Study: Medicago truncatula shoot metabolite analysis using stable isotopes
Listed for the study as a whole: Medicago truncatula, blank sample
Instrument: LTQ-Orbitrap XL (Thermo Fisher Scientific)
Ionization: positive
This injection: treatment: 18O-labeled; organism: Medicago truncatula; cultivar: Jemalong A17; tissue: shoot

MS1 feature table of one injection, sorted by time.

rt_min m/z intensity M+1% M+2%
23.05 438.234 2.8e6 20 10
23.05 375.166 1.7e6 19 9
23.05 145.123 1.6e6 9 -
23.05 216.065 1.5e6 18 -
23.05 802.372 1.2e6 32 22
23.05 785.345 1.0e6 36 23
23.08 360.185 8.8e5 19 4
23.11 475.195 7.3e5 27 -
23.29 393.176 2.3e7 20 13
23.29 410.203 1.4e7 20 11
23.29 415.158 6.9e6 19 11
23.29 438.234 3.4e6 21 9
23.29 145.123 2.1e6 9 -
23.29 216.065 1.7e6 18 -
23.29 785.345 1.5e6 34 28
23.29 802.372 1.4e6 35 24
23.29 375.166 1.4e6 18 -
23.29 807.327 9.0e5 38 26
23.29 357.155 8.5e5 22 7
23.47 789.191 1.2e6 40 74
23.50 505.124 7.7e5 25 18
23.54 438.223 1.9e6 19 16
23.54 417.165 1.5e6 22 -
23.54 452.202 1.1e6 19 -
23.54 435.175 9.4e5 24 12
23.54 375.216 7.9e5 21 -
23.60 307.154 1.6e6 20 -
23.71 703.310 2.6e6 37 96
23.71 701.306 1.3e6 41 -
23.74 443.178 1.6e6 22 17
23.74 249.061 1.1e6 8 17
23.74 421.196 1.0e6 17 17
23.77 417.165 1.6e6 21 14
23.84 185.539 7.8e5 17 -
23.86 291.098 1.5e7 15 6
23.86 313.080 1.4e6 17 7
23.89 981.218 1.2e6 41 37
24.22 175.148 1.0e6 14 -
24.25 480.258 2.6e6 25 10
24.25 388.161 1.1e6 19 -
24.25 485.214 9.8e5 24 10
24.25 478.254 9.3e5 26 -
24.25 390.165 7.7e5 20 8
24.35 289.165 2.3e6 16 15
24.35 311.147 1.0e6 15 11
24.35 306.192 8.4e5 14 12
24.60 719.304 1.1e6 58 -
24.60 1399.654 1.1e6 63 39
24.60 718.302 8.3e5 68 -
24.63 532.232 4.6e6 29 5
24.63 530.228 2.4e6 31 -
24.63 1397.650 8.8e5 66 -
24.73 177.149 9.6e5 11 5
24.76 488.271 8.0e6 23 15
24.76 471.244 2.0e6 21 13
24.76 493.226 1.7e6 24 14
24.90 719.279 1.1e6 68 -
24.90 1267.561 8.5e5 67 26
24.90 1399.603 8.4e5 71 27
24.97 461.216 7.2e6 23 11
24.97 459.212 5.7e6 26 -
24.97 457.208 9.7e5 24 -
24.97 483.198 9.6e5 24 10
24.97 481.194 7.7e5 24 -
25.00 1267.611 9.6e5 53 32
25.00 1265.607 7.7e5 59 -
25.08 719.304 7.9e5 69 -
25.12 1135.568 8.1e5 54 27
25.19 837.200 1.3e6 39 27
25.23 1135.517 2.9e6 59 20
25.23 653.257 1.9e6 62 -
25.23 1267.560 1.6e6 61 23
25.23 1284.587 9.2e5 60 21
25.38 1267.611 2.2e6 56 31
25.38 1265.607 1.4e6 61 -
25.38 653.283 9.1e5 57 -
25.42 463.232 1.9e6 25 12
25.42 461.227 1.7e6 26 -
25.46 1135.518 4.5e6 59 19
25.46 1152.544 1.9e6 55 19
25.46 1003.476 8.6e5 53 16
25.46 519.332 7.9e5 35 4
25.49 805.185 5.5e6 39 34
25.49 803.181 2.8e6 41 -
25.49 773.171 1.8e6 40 28
25.49 587.236 1.2e6 61 -
25.63 392.192 1.5e6 19 25
25.63 1135.569 9.5e5 50 24
25.63 636.308 8.8e5 68 -
25.63 397.148 8.3e5 16 23
25.67 375.166 1.6e6 20 26
25.67 438.223 7.6e5 21 14
25.75 1122.534 1.9e6 58 19
25.75 973.466 1.7e6 51 15
25.75 1105.508 1.5e6 59 19
25.75 572.231 1.5e6 56 -
25.75 841.423 1.2e6 43 12
25.75 695.365 1.1e6 40 10
25.75 473.327 8.9e5 31 -
25.82 409.207 2.0e6 21 -
25.82 353.145 1.5e6 15 -
25.82 411.212 1.3e6 21 8
25.82 426.234 1.1e6 19 -
25.82 355.149 1.0e6 15 -
25.82 428.238 7.5e5 - -
25.82 431.189 7.3e5 19 -
25.94 1105.558 6.3e6 54 18
25.94 973.516 3.2e6 47 16
25.94 1103.554 2.5e6 63 -
25.94 1091.528 2.4e6 58 22
25.94 959.486 1.7e6 49 17
25.94 971.512 1.3e6 56 -
25.94 533.362 1.2e6 33 -
25.94 827.457 9.3e5 46 9
25.94 1101.550 8.3e5 64 -
25.94 1108.553 8.2e5 55 21
25.94 565.241 7.4e5 53 -
25.98 1122.585 2.2e6 52 17
25.98 572.256 1.6e6 56 -
25.98 1120.581 9.2e5 51 -
26.06 519.333 2.2e6 32 5
26.06 990.492 1.7e6 52 16
26.06 973.466 1.7e6 52 17
26.06 695.365 1.4e6 35 -
26.06 841.423 1.2e6 46 -
26.06 473.327 1.1e6 32 4
26.22 163.133 8.2e5 7 -
26.26 973.516 6.6e6 51 15
26.26 971.511 2.7e6 52 -
26.26 533.362 2.7e6 31 5
26.26 959.486 2.1e6 51 15
26.26 990.542 1.6e6 50 14
26.26 841.474 1.4e6 46 10
26.26 531.358 1.2e6 33 -
26.26 811.463 1.0e6 41 10
26.26 483.348 9.6e5 33 -
26.26 827.457 8.9e5 45 -
26.26 679.420 8.6e5 39 6
26.26 969.508 8.3e5 61 -
26.38 805.185 1.1e6 37 31
26.49 1001.510 1.8e6 47 17
26.49 999.506 9.1e5 52 -
26.62 478.193 7.4e5 22 35
26.76 502.275 1.3e7 22 12
26.79 507.231 5.4e6 23 12
26.79 485.249 2.5e6 23 11
26.79 500.271 2.4e6 25 -
26.79 249.061 1.3e6 10 9
26.79 505.226 1.2e6 21 -
26.79 986.517 1.1e6 46 29
26.79 530.307 8.4e5 24 10
26.79 262.101 8.4e5 19 -
26.86 1105.544 1.9e6 58 20
26.93 593.242 1.6e6 26 22
26.93 979.526 9.6e5 55 34
26.96 588.287 5.5e6 26 22
26.96 553.158 4.0e6 27 16
26.96 551.154 1.9e6 28 -
27.05 574.271 1.4e6 26 18
27.13 1221.555 2.2e6 64 24
27.13 1089.512 2.2e6 57 18
27.13 1238.582 1.8e6 64 24
27.13 485.249 1.6e6 23 10
27.13 630.255 1.5e6 66 -
27.13 957.470 1.2e6 53 14
27.13 1119.524 9.4e5 60 23
27.13 503.338 9.3e5 36 -
27.13 679.370 8.4e5 36 -
27.13 507.231 8.0e5 23 9
27.13 457.332 7.8e5 29 -
27.13 825.428 7.5e5 39 -
27.41 502.275 1.1e6 23 11
27.53 754.385 8.9e5 33 17
27.57 1106.539 2.6e6 55 19
27.57 825.428 1.3e6 46 12
27.57 551.154 9.8e5 31 19
27.57 564.234 9.5e5 63 -
27.61 1089.512 3.6e6 58 21
27.61 957.470 2.3e6 54 16
27.61 1111.495 9.2e5 57 23
27.61 584.747 8.9e5 61 -
27.65 519.139 3.8e6 26 18
27.65 457.332 1.4e6 31 -
27.65 679.370 1.4e6 40 9
27.65 517.135 9.0e5 31 -
27.76 471.233 2.6e6 22 14
27.76 488.260 2.4e6 23 12
27.76 493.215 1.2e6 23 13
27.76 381.165 7.5e5 19 13
27.86 573.317 3.7e6 32 14
27.86 979.453 1.5e6 - -
27.90 679.370 5.1e6 41 10
27.90 457.332 5.1e6 32 5
27.90 503.338 5.0e6 34 5
27.90 661.359 1.3e6 38 8
27.90 615.354 9.1e5 35 7
27.93 957.471 5.0e6 52 16
27.93 974.497 3.6e6 53 16
27.93 825.428 3.3e6 46 12
27.93 811.412 1.2e6 47 13
